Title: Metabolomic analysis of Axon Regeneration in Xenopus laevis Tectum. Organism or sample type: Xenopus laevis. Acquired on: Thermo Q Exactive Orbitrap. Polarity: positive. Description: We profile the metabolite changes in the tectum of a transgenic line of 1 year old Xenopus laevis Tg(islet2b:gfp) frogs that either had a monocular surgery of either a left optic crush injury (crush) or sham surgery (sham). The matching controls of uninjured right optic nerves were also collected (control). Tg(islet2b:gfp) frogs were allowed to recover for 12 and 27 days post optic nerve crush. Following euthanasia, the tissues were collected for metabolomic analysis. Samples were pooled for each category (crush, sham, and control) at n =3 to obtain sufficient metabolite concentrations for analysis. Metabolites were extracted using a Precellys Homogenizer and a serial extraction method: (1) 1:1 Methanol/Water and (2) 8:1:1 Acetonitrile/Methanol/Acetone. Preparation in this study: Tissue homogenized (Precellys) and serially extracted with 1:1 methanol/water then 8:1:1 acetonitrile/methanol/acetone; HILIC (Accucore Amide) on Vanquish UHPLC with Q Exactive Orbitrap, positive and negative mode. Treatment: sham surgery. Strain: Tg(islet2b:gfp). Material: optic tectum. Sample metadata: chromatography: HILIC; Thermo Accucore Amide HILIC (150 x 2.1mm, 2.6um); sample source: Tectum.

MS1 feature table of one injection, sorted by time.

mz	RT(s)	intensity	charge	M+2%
114.1277	350	1.4e5	-	-
176.0288	350	1.3e5	-	-
212.1486	350	1.2e5	-	-
80.9935	350	1.2e5	-	-
123.9713	350	8.7e4	-	-
782.5648	350	7.2e4	-	-
87.7053	350	7.1e4	-	-
91.8626	350	6.5e4	-	-
87.7104	350	6.5e4	-	-
163.0004	350	5.0e4	-	-
87.7006	350	3.6e4	-	-
146.0684	351	2.1e5	-	-
214.0055	351	1.8e5	-	-
87.7047	351	1.2e5	-	-
789.3406	351	9.1e4	-	-
87.7034	351	7.1e4	-	-
789.3658	351	6.8e4	-	-
87.7014	351	6.5e4	-	-
87.7079	351	5.6e4	-	-
87.7063	351	5.5e4	-	-
111.0917	354	4.0e5	-	-
217.1040	354	3.8e5	-	-
116.1070	354	3.7e5	-	-
100.1123	354	3.5e5	-	-
210.1329	354	3.0e5	-	-
196.2054	354	2.7e5	-	-
222.1694	354	2.4e5	-	-
308.2421	354	1.8e5	-	-
202.1796	354	1.7e5	-	-
130.1588	354	1.7e5	-	-
174.9374	354	1.5e5	-	-
121.9743	354	1.2e5	-	-
182.1899	354	1.1e5	-	-
305.3019	354	7.7e4	-	-
315.2132	354	3.5e4	-	-
87.0444	354	2.7e4	-	-
544.3355	354	2.2e4	-	-
75.1003	356	4.0e5	-	-
105.1041	356	3.0e5	-	-
95.0606	356	2.0e5	-	-
123.0790	356	1.4e5	-	-
87.7110	357	5.4e4	-	-
105.0445	357	5.3e4	-	-
104.1146	357	5.1e4	-	-
365.1560	357	4.4e4	-	-
789.4147	360	5.8e4	-	-
87.7111	360	3.4e4	-	-
87.7129	360	2.7e4	-	-
87.7139	360	2.5e4	-	-
232.1148	361	3.9e5	-	-
170.0321	361	3.7e5	-	-
304.2988	361	2.9e5	-	-
256.2990	361	2.5e5	-	-
332.3300	361	2.3e5	-	-
250.2005	361	2.1e5	-	-
204.1225	361	1.7e5	-	-
195.0847	361	1.5e5	-	-
222.1693	361	1.4e5	-	-
222.0454	361	1.4e5	-	-
132.1016	361	1.3e5	-	-
278.2317	361	1.2e5	-	-
86.0968	361	1.1e5	-	-
176.0402	361	1.1e5	-	-
261.1300	361	1.0e5	-	-
118.0862	361	9.3e4	-	-
301.2840	361	7.4e4	-	-
136.0478	361	7.2e4	-	-
336.2732	361	6.9e4	-	-
190.1293	361	5.5e4	-	-
133.0735	361	5.5e4	-	-
360.3612	361	5.5e4	-	-
74.0964	361	4.5e4	-	-
236.0610	361	4.3e4	-	-
263.1453	361	4.2e4	-	-
228.2679	361	3.8e4	-	-
168.1127	361	3.1e4	-	-
493.3118	361	3.0e4	-	-
87.7100	361	3.0e4	-	-
90.0553	361	1.8e4	-	-
162.0133	361	1.8e4	-	-
112.0951	361	1.6e4	-	-
300.2009	361	1.4e4	-	-
298.3095	362	2.4e5	1	-
220.0686	362	1.3e5	-	-
104.1180	362	7.8e4	-	-
243.1826	362	6.8e4	-	-
290.0325	362	6.7e4	-	-
310.0375	362	5.3e4	-	-
88.1124	362	5.1e4	-	-
349.1819	362	4.6e4	-	-
212.0166	362	4.5e4	-	-
393.2079	362	3.8e4	-	-
205.1905	362	3.7e4	-	-
114.0662	362	3.4e4	-	-
192.0140	362	3.2e4	-	-
241.0488	362	3.2e4	-	-
321.1300	362	3.1e4	-	-
258.0243	362	3.0e4	-	-
373.1194	362	2.9e4	-	-
197.2087	362	2.5e4	-	-
